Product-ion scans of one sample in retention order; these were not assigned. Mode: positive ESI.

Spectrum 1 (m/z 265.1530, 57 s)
Peak;mass/charge;relative abundance
1;69.070;504
2;95.085;456
3;98.975;824
4;110.975;633
5;158.997;659
6;170.996;1178
7;189.007;801
8;235.141;617
9;247.244;454
10;265.152;10000

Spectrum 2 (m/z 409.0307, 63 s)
Peak;mass/charge;relative abundance
1;58.066;2484
2;86.097;10000
3;287.921;362
4;409.030;3650

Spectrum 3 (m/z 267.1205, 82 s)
Peak;mass/charge;relative abundance
1;93.911;386
2;120.081;1144
3;121.084;442
4;135.080;446
5;175.112;433
6;179.071;406
7;196.096;503
8;203.144;434
9;267.120;10000

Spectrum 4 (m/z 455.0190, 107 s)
Peak;mass/charge;relative abundance
1;58.066;3604
2;86.097;10000
3;191.833;365
4;376.451;406
5;455.019;1472

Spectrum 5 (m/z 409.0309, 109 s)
Peak;mass/charge;relative abundance
1;58.066;2800
2;86.096;10000
3;135.070;200
4;409.031;3069

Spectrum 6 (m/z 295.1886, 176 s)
Peak;mass/charge;relative abundance
1;93.070;222
2;95.085;160
3;109.065;179
4;122.096;161
5;165.103;206
6;224.143;177
7;249.054;179
8;252.096;193
9;277.142;255
10;295.186;10000

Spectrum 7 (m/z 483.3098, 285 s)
Peak;mass/charge;relative abundance
1;107.085;4487
2;119.085;5098
3;133.101;4395
4;145.101;4373
5;159.117;4102
6;173.132;5713
7;231.138;4104
8;233.153;4373
9;465.302;5854
10;483.316;10000

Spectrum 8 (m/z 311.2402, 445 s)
Peak;mass/charge;relative abundance
1;81.070;2271
2;95.085;2531
3;109.101;1712
4;157.101;1763
5;195.117;1789
6;223.112;1831
7;265.159;2581
8;283.169;1856
9;293.154;2460
10;311.240;10000

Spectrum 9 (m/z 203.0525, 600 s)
Peak;mass/charge;relative abundance
1;95.086;617
2;100.139;474
3;101.914;588
4;132.163;630
5;147.117;644
6;203.052;10000

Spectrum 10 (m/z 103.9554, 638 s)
Peak;mass/charge;relative abundance
1;60.081;638
2;62.929;10000

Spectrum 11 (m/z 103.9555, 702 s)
Peak;mass/charge;relative abundance
1;60.081;1752
2;62.929;10000

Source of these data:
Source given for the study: environmental samples
Mass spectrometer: Q Exactive
Method: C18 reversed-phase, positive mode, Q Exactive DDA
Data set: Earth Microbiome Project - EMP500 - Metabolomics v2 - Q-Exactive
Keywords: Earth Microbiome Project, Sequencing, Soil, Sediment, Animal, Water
